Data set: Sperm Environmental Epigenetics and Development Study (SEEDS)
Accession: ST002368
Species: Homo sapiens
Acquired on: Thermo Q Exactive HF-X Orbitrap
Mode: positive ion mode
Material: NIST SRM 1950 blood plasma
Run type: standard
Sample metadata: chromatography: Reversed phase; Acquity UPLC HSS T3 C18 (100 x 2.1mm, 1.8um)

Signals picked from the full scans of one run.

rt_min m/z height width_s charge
13.92 138.054 2.1e5 34 -
13.94 219.174 4.5e6 5 -
13.94 159.021 7.1e5 6 -
13.97 119.086 8.9e5 9 -
13.97 215.083 8.0e5 6 -
13.97 201.110 2.9e5 14 -
13.97 370.990 2.5e5 22 -
14.00 163.039 7.2e6 5 -
14.00 181.050 6.5e6 5 -
14.00 381.261 3.8e6 6 -
14.00 279.159 3.5e6 8 -
14.00 293.126 2.2e6 5 -
14.00 357.010 2.4e5 27 -
14.00 153.091 2.3e5 16 -
14.02 335.219 9.6e6 8 1
14.02 281.172 3.0e6 5 -
14.02 249.185 1.8e6 5 -
14.02 295.227 1.3e6 9 -
14.02 164.981 3.5e5 16 -
14.02 756.870 2.8e5 11 -
14.02 177.993 2.6e5 31 -
14.02 146.118 2.5e5 28 -
14.02 101.107 2.1e5 11 -
14.05 191.086 4.7e6 5 -
14.05 307.188 8.8e5 8 -
14.05 166.982 3.9e5 16 -
14.08 154.123 2.7e5 47 -
14.10 366.337 7.2e6 6 1
14.10 284.331 5.1e5 11 -
14.13 223.133 6.7e6 6 -
14.13 390.337 2.0e6 6 -
14.15 221.154 1.1e6 9 -
14.18 365.136 6.9e6 6 1
14.18 243.136 4.3e6 6 -
14.18 161.096 3.1e6 6 -
14.18 163.076 2.9e6 6 -
14.18 289.177 2.1e6 5 -
14.18 159.117 1.3e6 5 -
14.18 291.193 8.0e5 9 -
14.21 255.193 5.0e6 9 -
14.21 196.014 1.0e6 201 -
14.21 191.983 7.9e5 310 -
14.21 367.246 7.6e5 5 -
14.21 207.174 3.6e5 16 -
14.21 116.988 3.2e5 13 -
14.21 173.007 3.1e5 17 -
14.21 327.008 2.9e5 25 -
14.21 152.986 2.7e5 8 -
14.21 100.932 2.5e5 17 -
14.21 137.096 2.1e5 9 -
14.23 132.958 1.0e7 14 -
14.23 161.024 6.6e5 228 -
14.23 234.055 3.4e5 235 -
14.23 193.131 3.0e5 28 -
14.23 146.081 2.7e5 31 -
14.23 75.100 2.2e5 13 -
14.26 337.235 4.1e6 6 1
14.26 93.070 2.6e5 28 -
14.26 258.988 2.1e5 14 -
14.29 181.049 1.9e6 6 -
14.31 283.263 1.4e6 6 -
14.31 195.064 6.8e5 16 -
14.31 164.991 5.9e5 22 -
14.31 153.058 5.8e5 74 -
14.31 119.951 2.7e5 27 -
14.31 158.097 2.4e5 21 -
14.31 131.950 2.3e5 11 -
14.34 416.316 3.4e6 5 -
14.37 291.229 1.9e6 8 -
14.39 150.027 4.9e6 6 -
14.39 205.086 3.1e6 6 -
14.39 121.029 2.1e6 6 -
14.39 281.172 1.4e6 6 -
14.39 185.985 8.3e5 163 -
14.39 122.930 4.4e5 234 -
14.39 190.980 2.8e5 6 -
14.42 138.984 1.2e6 163 -
14.42 351.091 4.3e5 51 -
14.42 164.978 2.7e5 24 -
14.42 148.002 2.7e5 38 -
14.44 356.352 9.0e5 6 -
14.44 221.012 4.8e5 159 -
14.44 213.015 2.5e5 14 -
14.44 127.076 2.4e5 24 -
14.47 129.030 1.0e7 27 -
14.47 121.987 8.7e6 203 -
14.47 378.240 2.0e6 5 -
14.47 153.959 1.8e6 198 -
14.47 171.010 8.5e5 105 -
14.47 166.981 4.4e5 68 -
14.47 106.957 2.8e5 77 -
14.47 139.063 2.7e5 16 -
14.47 168.976 2.1e5 14 -
14.50 368.352 3.4e6 8 -
14.50 150.008 9.4e5 159 -
14.50 164.981 4.6e5 11 -
14.52 219.174 5.3e6 6 -
14.52 293.208 3.5e6 8 1
14.52 333.204 2.2e6 6 -
14.52 237.148 1.2e6 6 -
14.52 285.242 1.0e6 5 -
14.52 240.167 9.0e5 6 -
14.52 273.183 7.0e5 8 -
14.52 251.042 5.0e5 166 -
14.52 321.204 4.0e5 51 -
14.52 153.977 3.9e5 194 -
14.52 227.006 3.1e5 104 -
14.52 174.128 2.3e5 11 -
14.52 91.095 2.0e5 13 -
14.55 289.177 1.8e6 8 -
14.55 110.060 2.4e5 33 -
14.58 309.203 1.8e6 6 -
14.60 155.956 6.7e5 196 -
14.60 315.157 5.1e5 11 -
14.60 187.982 3.6e5 87 -
14.60 153.091 2.7e5 35 -
14.60 100.932 2.4e5 11 -
14.60 146.118 2.4e5 21 -
14.63 219.016 1.1e6 172 -
14.63 281.209 2.7e5 8 -
14.66 139.076 7.0e5 30 -
14.66 185.066 2.7e5 30 -
14.68 117.982 1.1e6 226 -
14.68 350.987 2.7e5 50 -
14.68 99.044 2.3e5 14 -
14.68 774.880 2.2e5 10 -
14.71 120.977 3.0e5 29 -
14.74 161.030 4.1e5 174 -
14.74 288.032 3.4e5 112 -
14.74 241.216 3.0e5 24 -
14.76 213.007 3.4e5 191 -
14.76 91.956 3.0e5 150 -
14.76 203.993 2.8e5 41 -
14.76 251.198 2.7e5 8 -
14.76 142.123 2.2e5 16 -
14.79 269.209 3.5e6 8 -
14.79 156.956 3.2e6 163 -
14.79 156.953 1.6e6 432 -
14.79 279.232 1.3e6 6 -
14.79 186.982 8.7e5 165 -
14.79 126.972 4.6e5 192 -
14.79 180.980 4.0e5 215 -
14.79 190.978 3.7e5 129 -
14.79 195.087 3.5e5 17 -
14.79 182.951 3.3e5 158 -
14.79 75.100 2.8e5 14 -
14.82 293.208 2.2e6 6 -
14.82 317.209 1.1e6 13 -
14.82 123.099 9.3e5 152 -
14.82 149.016 5.0e5 35 -
14.82 166.989 3.5e5 30 -
14.82 158.097 2.9e5 24 -
14.82 132.066 2.8e5 52 -
14.82 130.034 2.7e5 44 -
14.82 148.002 2.6e5 11 -
14.84 139.077 6.7e5 30 -
14.84 152.960 3.4e5 209 -
14.87 344.316 2.3e6 6 -
14.87 313.235 1.6e6 8 -
14.87 188.982 1.3e6 127 -
14.87 164.991 5.9e5 49 -
14.87 134.038 2.7e5 33 -
14.87 774.380 2.3e5 11 -
14.87 259.066 2.3e5 13 -
14.89 370.368 9.6e6 6 1
14.89 166.988 9.3e5 123 -
14.89 263.198 7.8e5 19 -
14.92 335.219 9.6e6 6 -
14.92 277.216 4.2e6 6 -
14.92 131.962 3.5e6 369 -
14.92 89.060 1.3e6 692 -
14.92 155.032 3.6e5 192 -
14.92 143.068 3.6e5 115 -
14.92 199.058 3.2e5 58 -
14.92 193.131 3.0e5 35 -
14.92 308.972 3.0e5 38 -
14.92 123.978 2.8e5 41 -
14.92 129.102 2.6e5 54 -
14.95 153.058 6.7e5 120 -
14.95 167.106 2.9e5 11 -
14.95 151.045 2.7e5 55 -
14.97 154.956 5.4e6 213 -
14.97 139.076 6.1e5 22 -
14.97 190.980 3.5e5 49 -
14.97 347.219 3.2e5 11 -
14.97 173.007 2.8e5 41 -
14.97 113.096 2.6e5 13 -
14.97 152.986 2.5e5 41 -
15.00 165.061 2.3e6 322 -
15.00 162.907 3.8e5 146 -
15.00 156.999 3.7e5 93 -
15.03 199.169 8.7e6 5 -
15.03 127.075 4.2e5 50 -
15.03 167.106 3.4e5 20 -
15.03 110.060 2.7e5 20 -
15.03 142.123 2.4e5 27 -
15.05 415.282 1.0e7 6 1
15.05 518.325 6.8e6 8 1
15.05 397.292 2.4e6 5 -
15.05 413.251 1.6e6 12 -
